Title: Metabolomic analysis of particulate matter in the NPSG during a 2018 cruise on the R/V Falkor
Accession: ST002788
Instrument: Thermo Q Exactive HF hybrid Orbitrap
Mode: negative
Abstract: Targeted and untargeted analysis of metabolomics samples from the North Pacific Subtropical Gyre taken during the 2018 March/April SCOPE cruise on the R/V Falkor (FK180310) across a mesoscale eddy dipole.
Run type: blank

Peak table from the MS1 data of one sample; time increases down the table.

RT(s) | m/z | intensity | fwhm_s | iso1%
279 | 175.061 | 2.6e5 | 6 | -
279 | 189.077 | 2.2e5 | 5 | -
279 | 227.201 | 1.2e5 | 25 | -
280 | 60.974 | 1.9e5 | 41 | -
280 | 305.125 | 1.2e5 | 35 | -
281 | 83.049 | 1.1e5 | 17 | -
282 | 560.876 | 1.7e5 | 164 | -
282 | 215.074 | 1.6e5 | 73 | -
282 | 60.979 | 1.4e5 | 5 | -
282 | 187.061 | 1.4e5 | 13 | -
282 | 275.150 | 1.2e5 | 12 | -
283 | 213.149 | 2.9e5 | 116 | -
283 | 78.918 | 9.5e4 | 23 | -
284 | 331.140 | 8.9e4 | 5 | -
285 | 90.009 | 1.3e5 | 5 | -
285 | 375.203 | 1.1e5 | 14 | -
285 | 121.040 | 1.1e5 | 24 | -
286 | 82.040 | 4.9e5 | 5 | -
286 | 65.013 | 4.3e5 | 5 | -
286 | 93.008 | 1.3e5 | 6 | -
286 | 257.140 | 1.2e5 | 14 | -
286 | 108.056 | 9.3e4 | 14 | -
286 | 102.055 | 8.8e4 | 20 | -
287 | 145.051 | 8.0e5 | 5 | -
287 | 82.029 | 5.1e5 | 5 | -
287 | 135.970 | 3.1e5 | 257 | -
287 | 61.003 | 2.8e5 | 11 | -
287 | 97.040 | 1.9e5 | 15 | -
287 | 108.019 | 1.9e5 | 5 | -
287 | 61.998 | 1.6e5 | 8 | -
287 | 80.916 | 1.6e5 | 32 | -
287 | 60.979 | 1.3e5 | 9 | -
287 | 303.145 | 1.2e5 | 22 | -
288 | 249.977 | 6.9e5 | 404 | -
288 | 241.108 | 1.2e5 | 30 | -
291 | 60.870 | 5.4e5 | 9 | -
291 | 146.024 | 1.3e5 | 15 | -
292 | 61.027 | 2.6e5 | 32 | -
292 | 154.946 | 1.1e5 | 11 | -
292 | 227.129 | 9.6e4 | 23 | -
293 | 71.013 | 1.4e5 | 17 | -
295 | 219.124 | 1.7e5 | 40 | -
295 | 123.901 | 1.3e5 | 20 | -
295 | 178.080 | 1.2e5 | 14 | -
296 | 213.073 | 1.2e5 | 6 | -
298 | 180.093 | 2.4e5 | 21 | -
298 | 307.140 | 1.8e5 | 30 | -
298 | 247.119 | 1.1e5 | 6 | -
299 | 193.066 | 1.0e5 | 20 | -
299 | 61.005 | 1.0e5 | 6 | -
300 | 60.967 | 3.4e5 | 7 | -
300 | 61.017 | 2.5e5 | 9 | -
300 | 256.236 | 1.2e5 | 17 | -
300 | 136.076 | 9.6e4 | 6 | -
300 | 239.140 | 9.1e4 | 8 | -
301 | 145.051 | 7.2e5 | 4 | -
301 | 118.040 | 6.5e5 | 4 | -
301 | 134.035 | 4.7e5 | 4 | -
301 | 157.051 | 4.7e5 | 4 | -
301 | 163.062 | 4.3e5 | 12 | -
301 | 136.051 | 4.1e5 | 9 | -
301 | 61.002 | 3.1e5 | 7 | -
301 | 183.067 | 1.7e5 | 7 | -
301 | 61.998 | 1.7e5 | 22 | -
301 | 133.040 | 1.6e5 | 7 | -
301 | 119.060 | 1.2e5 | 18 | -
301 | 375.203 | 1.2e5 | 10 | -
301 | 164.082 | 1.1e5 | 12 | -
302 | 137.035 | 1.4e5 | 34 | -
302 | 257.140 | 9.3e4 | 14 | -
304 | 271.119 | 1.6e5 | 41 | -
304 | 210.059 | 1.1e5 | 12 | -
305 | 134.981 | 1.0e5 | 15 | -
305 | 65.013 | 6.8e5 | 9 | -
305 | 82.029 | 5.6e5 | 9 | -
305 | 61.027 | 2.5e5 | 17 | -
305 | 249.970 | 2.3e5 | 62 | -
305 | 100.039 | 1.7e5 | 11 | -
306 | 185.154 | 1.6e5 | 77 | -
307 | 131.035 | 8.0e5 | 6 | -
307 | 121.051 | 7.8e5 | 6 | -
307 | 171.067 | 7.4e5 | 5 | -
307 | 147.067 | 3.9e5 | 9 | -
307 | 200.094 | 1.9e5 | 7 | -
307 | 161.046 | 1.8e5 | 20 | -
307 | 225.089 | 1.8e5 | 11 | -
307 | 146.035 | 1.7e5 | 17 | -
307 | 174.078 | 1.7e5 | 8 | -
307 | 191.093 | 1.7e5 | 12 | -
307 | 214.081 | 1.6e5 | 23 | -
307 | 162.078 | 1.0e5 | 13 | -
308 | 60.870 | 5.5e5 | 11 | -
308 | 60.957 | 1.9e5 | 19 | -
309 | 146.965 | 2.5e5 | 15 | -
311 | 126.904 | 7.7e5 | 18 | -
312 | 60.947 | 2.1e5 | 11 | -
313 | 66.009 | 1.7e5 | 7 | -
313 | 60.974 | 1.2e5 | 12 | -
314 | 60.967 | 2.4e5 | 14 | -
314 | 275.150 | 9.4e4 | 6 | -
315 | 257.103 | 1.0e5 | 25 | -
315 | 239.140 | 1.0e5 | 7 | -
315 | 241.108 | 9.8e4 | 9 | -
316 | 238.949 | 1.2e5 | 9 | -
316 | 114.935 | 3.3e5 | 25 | -
316 | 315.145 | 1.1e5 | 35 | -
316 | 158.007 | 9.4e4 | 10 | -
318 | 331.177 | 9.2e4 | 6 | -
320 | 113.060 | 1.1e5 | 19 | -
320 | 134.981 | 1.1e5 | 35 | -
321 | 61.017 | 2.3e5 | 16 | -
323 | 60.870 | 5.5e5 | 13 | -
323 | 96.008 | 1.0e5 | 9 | -
324 | 163.062 | 7.8e5 | 4 | -
324 | 92.024 | 7.1e5 | 6 | -
324 | 134.035 | 6.9e5 | 4 | -
324 | 122.035 | 6.5e5 | 4 | -
324 | 159.067 | 6.5e5 | 4 | -
324 | 123.055 | 6.3e5 | 5 | -
324 | 82.029 | 6.3e5 | 8 | -
324 | 136.051 | 6.2e5 | 4 | -
324 | 186.078 | 5.9e5 | 5 | -
324 | 147.067 | 5.6e5 | 6 | -
324 | 144.056 | 5.0e5 | 4 | -
324 | 150.066 | 5.0e5 | 5 | -
324 | 162.067 | 4.8e5 | 4 | -
324 | 175.062 | 4.5e5 | 4 | -
324 | 90.009 | 4.5e5 | 4 | -
324 | 146.071 | 4.5e5 | 4 | -
324 | 177.077 | 4.3e5 | 6 | -
324 | 189.078 | 4.2e5 | 6 | -
324 | 93.008 | 4.2e5 | 5 | -
324 | 198.078 | 4.1e5 | 9 | -
324 | 124.051 | 3.9e5 | 5 | -
324 | 172.062 | 3.7e5 | 5 | -
324 | 173.082 | 3.7e5 | 6 | -
324 | 96.056 | 3.3e5 | 4 | -
324 | 160.051 | 3.2e5 | 6 | -
324 | 202.073 | 3.2e5 | 6 | -
324 | 225.089 | 2.9e5 | 4 | -
324 | 187.062 | 2.9e5 | 5 | -
324 | 138.066 | 2.7e5 | 4 | -
324 | 133.040 | 2.7e5 | 4 | -
324 | 213.089 | 2.7e5 | 12 | -
324 | 116.024 | 2.7e5 | 3 | -
324 | 149.046 | 2.6e5 | 7 | -
324 | 216.089 | 2.5e5 | 18 | -
324 | 210.078 | 2.5e5 | 5 | -
324 | 108.056 | 2.3e5 | 6 | -
324 | 183.067 | 2.3e5 | 9 | -
324 | 164.082 | 2.3e5 | 8 | -
324 | 98.024 | 2.2e5 | 10 | -
324 | 134.071 | 2.2e5 | 6 | -
324 | 174.078 | 2.1e5 | 5 | -
324 | 119.024 | 1.9e5 | 17 | -
324 | 190.073 | 1.8e5 | 7 | -
324 | 165.077 | 1.8e5 | 9 | -
324 | 150.030 | 1.8e5 | 7 | -
324 | 119.060 | 1.7e5 | 8 | -
324 | 121.040 | 1.5e5 | 8 | -
324 | 162.078 | 1.4e5 | 7 | -
324 | 137.035 | 1.4e5 | 7 | -
324 | 158.072 | 1.1e5 | 11 | -
324 | 210.059 | 1.1e5 | 17 | -
325 | 82.040 | 7.6e5 | 8 | -
325 | 66.009 | 3.9e5 | 5 | -
325 | 111.055 | 3.8e5 | 7 | -
325 | 108.019 | 2.4e5 | 6 | -
325 | 125.035 | 2.3e5 | 8 | -
325 | 99.019 | 2.1e5 | 5 | -
325 | 100.039 | 1.7e5 | 47 | -
326 | 101.023 | 1.3e5 | 84 | -
326 | 136.076 | 1.2e5 | 25 | -
326 | 391.198 | 1.1e5 | 18 | -
326 | 200.173 | 9.8e4 | 17 | -
326 | 123.901 | 9.2e4 | 9 | -
327 | 61.036 | 2.1e5 | 19 | -
327 | 256.236 | 1.4e5 | 54 | -
327 | 213.073 | 1.3e5 | 7 | -
328 | 229.108 | 1.3e5 | 14 | -
328 | 241.108 | 1.2e5 | 25 | -
328 | 275.150 | 1.1e5 | 10 | -
329 | 118.040 | 4.7e5 | 4 | -
329 | 61.003 | 2.1e5 | 17 | -
330 | 102.055 | 1.3e5 | 10 | -
330 | 61.009 | 1.2e5 | 10 | -
331 | 74.024 | 1.6e5 | 26 | -
333 | 107.036 | 3.8e5 | 7 | -
333 | 227.345 | 2.0e5 | 28 | -
333 | 60.974 | 1.6e5 | 11 | -
333 | 60.975 | 9.7e4 | 7 | -
335 | 81.045 | 7.1e5 | 5 | -
335 | 108.019 | 2.5e5 | 8 | -
335 | 80.011 | 9.4e4 | 9 | -
336 | 148.051 | 7.5e5 | 5 | -
336 | 92.024 | 7.4e5 | 4 | -
336 | 136.051 | 6.9e5 | 4 | -
336 | 123.055 | 6.6e5 | 7 | -
336 | 150.066 | 6.5e5 | 5 | -
336 | 163.062 | 5.9e5 | 5 | -
